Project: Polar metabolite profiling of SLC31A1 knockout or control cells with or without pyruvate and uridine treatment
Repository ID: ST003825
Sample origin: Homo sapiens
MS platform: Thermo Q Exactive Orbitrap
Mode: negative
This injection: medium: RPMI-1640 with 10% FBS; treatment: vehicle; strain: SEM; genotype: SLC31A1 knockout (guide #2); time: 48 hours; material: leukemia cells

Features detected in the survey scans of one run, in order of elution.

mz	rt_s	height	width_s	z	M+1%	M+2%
152.036	634	8.5e4	8	-	-	-
423.255	634	7.9e4	6	-	-	-
135.024	635	1.3e6	8	-	-	-
112.988	635	4.0e5	8	-	-	-
157.124	635	2.8e5	522	-	-	-
249.062	635	2.0e5	14	-	-	-
154.996	635	1.5e5	6	-	-	-
228.984	635	1.1e5	6	-	-	-
272.042	635	9.0e4	9	-	-	-
531.084	635	7.9e4	18	-	-	-
261.025	637	7.5e5	12	1	14	-
422.978	637	2.3e5	21	-	-	-
438.982	637	2.1e5	16	1	16	-
422.947	637	1.2e5	21	-	-	-
445.054	637	9.2e4	9	-	-	-
134.989	637	8.1e5	8	-	-	-
247.046	637	5.8e5	15	1	15	-
157.012	637	5.1e5	21	-	-	-
257.982	637	3.7e5	3	-	-	-
71.014	637	3.7e5	9	-	-	-
416.041	637	3.7e5	14	1	24	-
135.019	637	3.1e5	9	-	-	-
149.009	637	1.6e5	15	-	-	-
338.074	637	1.2e5	17	-	-	-
271.046	637	1.0e5	7	-	-	-
441.090	637	9.9e4	5	-	-	-
325.042	637	9.3e4	5	-	-	-
182.997	637	9.3e4	6	-	-	-
259.985	637	9.2e4	5	-	-	-
328.938	637	8.9e4	17	-	-	-
86.001	637	8.1e4	14	-	-	-
469.048	637	7.6e4	8	-	-	-
88.040	637	7.5e4	8	-	-	-
556.980	637	7.2e4	14	-	-	-
647.007	638	1.0e5	9	1	21	-
217.036	639	1.3e6	15	1	13	-
456.993	639	8.1e5	21	1	16	20
351.038	639	7.1e5	33	1	12	-
307.048	639	5.6e5	17	1	9	-
279.053	639	4.1e5	32	-	-	-
467.086	639	2.8e5	19	-	-	-
332.063	639	2.4e5	9	-	-	-
197.009	639	1.7e5	20	-	-	-
534.968	639	1.7e5	12	-	-	-
452.993	639	1.4e5	25	-	-	-
437.006	639	1.3e5	20	-	-	-
306.052	639	1.2e5	11	-	-	-
161.026	639	1.0e5	8	-	-	-
105.758	639	9.5e4	24	-	-	-
422.795	639	8.7e4	20	-	-	-
135.034	640	1.4e6	12	-	-	-
88.988	640	1.3e6	17	-	-	-
134.989	640	7.5e5	11	-	-	-
207.023	640	3.7e5	18	-	-	-
154.995	640	1.5e5	5	-	-	-
207.094	640	1.2e5	17	-	-	-
262.057	640	9.9e4	11	-	-	-
102.020	640	8.4e4	8	-	-	-
437.095	640	7.3e4	6	-	-	-
422.964	641	2.8e5	29	1	15	-
291.036	641	2.3e5	32	-	-	-
228.997	642	5.4e5	44	1	10	-
83.014	642	2.8e5	63	-	-	-
289.033	642	2.6e5	12	1	6	-
195.051	642	2.2e5	17	-	-	-
135.046	642	1.9e5	12	-	-	-
317.052	642	1.7e5	15	-	-	-
257.982	642	1.7e5	3	-	-	-
74.001	642	1.6e5	14	-	-	-
107.999	642	1.2e5	11	-	-	-
208.047	642	1.2e5	11	-	-	-
310.989	642	1.1e5	42	-	-	-
555.067	642	1.0e5	5	-	-	-
138.986	642	9.9e4	35	-	-	-
121.041	642	8.9e4	23	-	-	-
101.004	642	7.3e4	9	-	-	-
311.063	643	9.1e5	17	1	13	2
273.025	643	4.0e5	18	-	-	-
282.021	643	2.6e5	11	-	-	-
497.056	643	1.5e5	12	-	-	-
189.021	643	1.3e5	23	-	-	-
275.013	643	8.7e4	6	-	-	-
236.998	643	8.6e4	5	-	-	-
621.116	643	8.2e4	12	-	-	-
555.122	643	7.8e4	12	-	-	-
368.009	643	7.6e4	12	-	-	-
336.058	643	7.4e4	14	-	-	-
378.037	644	9.5e5	25	-	-	-
362.042	645	6.7e5	21	-	-	-
364.042	645	3.4e5	20	-	-	-
78.959	645	3.1e5	14	-	-	-
365.085	645	2.7e5	20	-	-	-
207.005	645	2.3e5	15	-	-	-
381.038	645	1.3e5	27	-	-	-
439.092	645	1.2e5	11	-	-	-
96.009	645	1.2e5	70	-	-	-
130.015	645	1.0e5	8	-	-	-
115.040	645	8.8e4	8	-	-	-
150.002	645	8.1e4	14	-	-	-
364.072	646	1.7e5	17	-	-	-
87.009	646	8.8e5	8	-	-	-
112.988	646	4.5e5	11	-	-	-
104.035	646	2.1e5	12	-	-	-
229.036	646	1.4e5	15	-	-	-
445.063	646	1.2e5	14	1	43	-
86.025	646	1.1e5	12	-	-	-
118.030	646	1.1e5	17	-	-	-
263.058	646	8.6e4	6	-	-	-
363.069	648	9.6e5	23	-	-	-
505.989	648	8.4e5	12	1	13	-
111.020	648	1.9e5	394	-	-	-
381.068	648	1.8e5	18	-	-	-
154.995	648	1.4e5	15	-	-	-
633.001	648	1.4e5	12	-	-	-
353.009	648	1.3e5	11	-	-	-
735.984	648	1.2e5	11	-	-	-
424.055	648	1.1e5	26	-	-	-
571.090	648	1.1e5	22	-	-	-
171.067	648	9.4e4	12	-	-	-
123.056	648	9.1e4	37	-	-	-
227.202	648	8.7e4	52	-	-	-
372.004	648	8.6e4	12	-	-	-
84.009	648	8.2e4	6	-	-	-
162.020	648	7.9e4	6	-	-	-
263.476	649	3.3e5	16	2	34	-
135.071	649	5.3e5	12	-	-	-
135.037	649	3.8e5	6	-	-	-
379.069	649	2.2e5	16	-	-	-
176.020	649	1.8e5	11	-	-	-
153.990	649	1.8e5	15	-	-	-
323.030	649	1.7e5	16	-	-	-
149.046	649	1.5e5	11	-	-	-
527.069	649	1.2e5	23	-	-	-
120.999	649	1.1e5	29	-	-	-
251.041	649	1.0e5	17	-	-	-
319.068	649	9.2e4	37	-	-	-
134.025	649	8.7e4	34	-	-	-
423.070	650	2.3e5	11	-	-	-
99.009	651	9.8e5	11	-	-	-
380.037	651	4.9e5	27	-	-	-
527.958	651	3.6e5	15	1	22	11
379.089	651	3.0e5	59	-	-	-
254.991	651	1.9e5	9	-	-	-
350.042	651	1.9e5	31	-	-	-
135.039	651	1.6e5	8	-	-	-
578.961	651	1.4e5	14	-	-	-
249.025	651	1.3e5	12	-	-	-
171.103	651	1.1e5	27	-	-	-
198.061	651	1.1e5	17	-	-	-
154.047	651	8.2e4	8	-	-	-
669.100	651	7.5e4	5	-	-	-
423.254	651	7.3e4	8	-	-	-
461.058	652	4.9e5	14	1	27	-
175.036	652	1.1e6	5	-	-	-
309.047	652	8.0e5	18	-	-	-
291.084	652	2.7e5	27	-	-	-
317.016	652	2.5e5	12	1	7	-
130.051	652	1.5e5	431	-	-	-
179.020	652	1.1e5	17	-	-	-
99.020	652	9.3e4	11	-	-	-
127.004	654	9.2e5	136	-	-	-
98.967	654	2.5e5	66	-	-	-
289.116	654	2.3e5	9	-	-	-
391.033	654	2.1e5	5	-	-	-
88.040	654	1.2e5	11	-	-	-
169.008	654	8.0e4	6	-	-	-
335.074	655	4.2e5	15	1	17	8
362.052	655	1.0e6	14	1	12	-
417.069	655	1.9e5	14	-	-	-
483.044	655	1.9e5	16	-	-	-
570.075	655	1.6e5	13	-	-	-
114.020	655	1.2e5	35	-	-	-
234.062	655	1.2e5	11	-	-	-
310.050	655	1.2e5	16	-	-	-
201.004	655	1.0e5	24	-	-	-
114.056	655	1.0e5	12	-	-	-
539.126	655	9.1e4	29	-	-	-
442.976	655	8.8e4	11	-	-	-
424.965	655	8.0e4	15	-	-	-
437.074	655	7.6e4	8	-	-	-
281.052	656	3.1e5	35	-	-	-
329.052	657	1.3e5	11	1	29	-
171.139	657	1.1e5	63	-	-	-
198.063	657	1.0e5	8	-	-	-
355.052	657	9.6e4	24	-	-	-
230.025	657	8.3e4	3	-	-	-
168.013	657	8.0e4	8	-	-	-
241.012	658	3.8e5	11	1	10	-
451.073	658	8.0e5	16	1	20	-
134.988	658	3.6e5	18	-	-	-
337.042	658	2.6e5	19	-	-	-
299.041	658	2.3e5	13	-	-	-
319.044	658	2.3e5	15	-	-	-
431.084	658	2.1e5	11	-	-	-
505.085	658	1.9e5	36	-	-	-
357.047	658	1.5e5	12	-	-	-
135.040	658	1.2e5	17	-	-	-
99.020	658	7.7e4	9	-	-	-
263.041	659	3.0e5	23	-	-	-
477.070	659	1.8e5	36	-	-	-
112.988	660	3.4e5	6	-	-	-
78.959	660	2.2e5	6	-	-	-
197.912	660	1.5e5	63	-	-	-
169.014	660	1.4e5	24	-	-	-
435.115	660	1.0e5	29	-	-	-
197.974	660	9.5e4	15	-	-	-
174.041	660	7.9e4	8	-	-	-
479.105	661	1.8e5	26	-	-	-
135.022	661	1.7e5	8	-	-	-
221.030	661	1.3e5	11	-	-	-
112.012	661	1.0e5	14	-	-	-
129.056	661	9.7e4	23	-	-	-
135.072	663	2.9e5	20	-	-	-
433.063	663	1.9e5	24	-	-	-
206.031	663	1.6e5	12	-	-	-
351.058	663	1.5e5	21	-	-	-
365.035	663	8.8e4	8	-	-	-
201.041	663	8.4e4	14	-	-	-
519.100	663	8.2e4	41	-	-	-
313.021	663	8.0e4	9	-	-	-
303.084	664	4.1e5	11	1	23	-
285.073	664	1.9e5	8	-	-	-
468.067	664	1.9e5	12	-	-	-
557.082	664	1.8e5	15	1	23	-
145.051	664	1.4e5	9	-	-	-
257.982	664	1.1e5	3	-	-	-
159.030	664	7.2e4	15	-	-	-
334.011	666	1.1e6	11	-	-	-
263.022	666	2.4e5	13	1	7	-
246.991	666	4.8e5	7	-	-	-
343.031	666	4.3e5	18	-	-	-
72.993	666	3.4e5	9	-	-	-
197.977	666	3.1e5	27	-	-	-
134.989	666	2.5e5	15	-	-	-
248.974	666	2.1e5	51	-	-	-
153.991	666	2.1e5	15	-	-	-
245.994	666	1.2e5	6	-	-	-
368.978	666	1.0e5	14	-	-	-
295.031	666	9.9e4	8	-	-	-
441.090	666	7.6e4	18	1	23	-
88.988	667	1.5e6	12	-	-	-
149.009	667	9.3e5	12	-	-	-
291.017	667	3.8e5	10	-	-	-
184.986	667	2.5e5	17	-	-	-
235.046	667	2.0e5	17	-	-	-
365.018	667	1.1e5	13	1	14	-
419.085	667	9.3e4	13	-	-	-
138.986	667	9.1e4	21	-	-	-
290.021	667	8.8e4	12	-	-	-
154.005	667	8.7e4	14	-	-	-
135.046	667	7.8e4	12	-	-	-
112.004	667	7.5e4	23	-	-	-
284.268	667	7.5e4	5	-	-	-
135.036	669	3.3e5	17	-	-	-
78.959	669	2.0e5	17	-	-	-
403.015	669	1.4e5	15	-	-	-
177.041	669	1.3e5	32	-	-	-
523.074	669	9.6e4	51	-	-	-
157.015	669	9.0e4	9	-	-	-
610.037	669	8.2e4	13	1	14	-
119.035	671	1.5e5	11	-	-	-
344.035	671	9.2e4	12	-	-	-
425.073	671	8.6e4	31	-	-	-
265.057	672	3.4e5	12	1	4	-
426.070	672	3.5e5	29	-	-	-
197.978	672	3.2e5	28	-	-	-
135.025	672	3.2e5	5	-	-	-
291.053	672	2.4e5	16	-	-	-
153.991	672	2.2e5	18	-	-	-
541.085	672	1.3e5	18	-	-	-
395.064	672	1.1e5	12	-	-	-
239.004	672	8.9e4	20	-	-	-
483.044	674	3.6e5	9	-	-	-
135.036	674	2.7e5	12	-	-	-
168.981	674	2.3e5	12	-	-	-
439.074	674	1.2e5	9	-	-	-
150.002	674	8.3e4	21	-	-	-
404.029	674	8.2e4	20	-	-	-
166.055	674	7.4e4	11	-	-	-
114.056	674	7.2e4	20	-	-	-
495.044	675	8.3e4	10	-	-	-
112.012	675	7.7e4	8	-	-	-
285.026	677	7.2e5	13	1	14	-
108.004	677	4.6e5	60	-	-	-
365.037	677	2.3e5	13	-	-	-
441.069	677	1.2e5	11	-	-	-
482.048	677	1.2e5	8	-	-	-
179.020	677	9.5e4	15	-	-	-
171.030	677	7.7e4	8	-	-	-
440.999	677	7.7e4	8	-	-	-
142.051	677	7.7e4	14	-	-	-
395.027	678	1.1e5	14	-	-	-
424.043	678	7.6e5	8	-	-	-
100.988	678	6.4e5	6	-	-	-
337.022	678	5.1e5	6	1	8	-
112.988	678	2.7e5	12	-	-	-
295.068	678	1.9e5	20	1	23	-
439.054	678	1.2e5	8	-	-	-
197.999	678	1.2e5	28	-	-	-
153.946	678	1.1e5	63	-	-	-
237.025	678	1.1e5	9	-	-	-
336.027	678	9.5e4	8	-	-	-
99.020	678	8.2e4	14	-	-	-
353.054	678	8.1e4	8	-	-	-
497.059	678	7.9e4	8	-	-	-
247.063	678	7.4e4	5	-	-	-
417.052	679	1.6e5	11	-	-	-
485.060	680	4.5e5	8	1	14	4
76.970	680	3.7e5	8	-	-	-
193.036	680	3.6e5	15	-	-	-
439.034	680	2.3e5	9	1	16	-
171.103	680	1.2e5	43	-	-	-
345.059	680	1.2e5	17	1	13	-
399.058	680	1.1e5	30	-	-	-
484.063	680	1.1e5	8	-	-	-
149.046	680	9.1e4	15	-	-	-
408.059	680	8.2e4	17	-	-	-
230.986	680	8.0e4	12	-	-	-
381.049	681	1.2e6	12	1	10	-
371.539	681	9.1e4	14	-	-	-
87.009	681	9.3e5	9	-	-	-
426.058	681	6.2e5	12	-	-	-
362.085	681	2.7e5	14	-	-	-
165.033	681	2.4e5	12	-	-	-
198.060	681	1.4e5	29	-	-	-
744.087	681	1.2e5	15	-	-	-
209.040	681	1.1e5	6	-	-	-
165.097	681	1.1e5	15	-	-	-
241.036	681	1.1e5	18	-	-	-
121.041	681	1.0e5	25	-	-	-
424.055	681	9.0e4	8	-	-	-
419.068	681	8.4e4	5	-	-	-
168.013	681	8.2e4	12	-	-	-
441.050	682	4.1e5	14	-	-	-
304.996	683	1.0e6	9	1	9	-
301.021	683	3.4e5	12	-	-	-
380.052	683	3.3e5	13	-	-	-
245.030	683	3.1e5	17	1	16	-
340.983	683	2.6e5	13	1	9	-
365.018	683	2.3e5	9	1	7	-
467.086	683	1.8e5	17	-	-	-
127.999	683	1.7e5	72	-	-	-
116.035	683	1.5e5	73	-	-	-
338.967	683	1.4e5	11	-	-	-
439.022	683	1.2e5	11	1	37	-
643.120	683	1.0e5	12	-	-	-
84.009	683	9.7e4	43	-	-	-
153.020	683	8.7e4	26	-	-	-
381.079	683	8.1e4	29	-	-	-
262.025	683	7.9e4	11	-	-	-
651.078	684	1.0e5	8	1	26	-
318.980	684	8.2e4	9	-	-	-
365.055	684	7.9e4	19	-	-	-
90.992	684	7.0e5	15	-	-	-
128.968	684	6.2e5	14	1	14	-
200.953	684	2.9e5	11	-	-	-
321.009	684	2.3e5	20	-	-	-
410.103	684	2.0e5	20	-	-	-
88.984	684	1.9e5	8	-	-	-
261.006	684	1.8e5	12	-	-	-
320.995	684	1.3e5	10	-	-	-
165.031	684	1.2e5	14	-	-	-
531.033	684	1.1e5	10	1	19	-
164.984	684	1.1e5	17	-	-	-
322.971	686	3.3e5	10	1	11	-
263.022	686	3.1e5	12	1	22	-
257.982	686	2.7e5	3	-	-	-
306.016	686	1.3e6	9	-	-	-
298.917	686	1.3e6	10	-	-	-
75.009	686	8.3e5	44	-	-	-
290.948	686	3.5e5	12	1	14	15
132.995	686	2.7e5	14	-	-	-
204.980	686	2.6e5	11	-	-	-
235.027	686	2.5e5	12	-	-	-
410.991	686	2.4e5	11	-	-	-
304.000	686	2.3e5	10	-	-	-
201.041	686	1.9e5	18	-	-	-
221.939	686	1.7e5	11	-	-	-
443.014	686	1.7e5	11	1	23	-
418.960	686	1.7e5	12	1	11	-
245.011	686	1.5e5	11	-	-	-
161.027	686	1.4e5	15	-	-	-
202.942	686	1.4e5	11	-	-	-
154.947	686	1.4e5	14	-	-	-
300.914	686	1.3e5	6	-	-	-
254.991	686	1.3e5	12	-	-	-
148.033	686	1.2e5	28	-	-	-
375.058	686	1.2e5	20	-	-	-
146.025	686	1.1e5	61	-	-	-
226.932	686	1.1e5	6	-	-	-
406.044	686	1.0e5	6	-	-	-
273.006	686	8.6e4	23	-	-	-
250.950	686	8.4e4	12	-	-	-
157.051	686	8.0e4	8	-	-	-
273.062	686	7.7e4	25	-	-	-
259.008	686	7.6e4	20	-	-	-
89.010	687	3.0e5	12	-	-	-
88.965	687	2.9e5	9	-	-	-
215.056	687	2.7e5	20	-	-	-
233.011	687	2.1e5	13	-	-	-
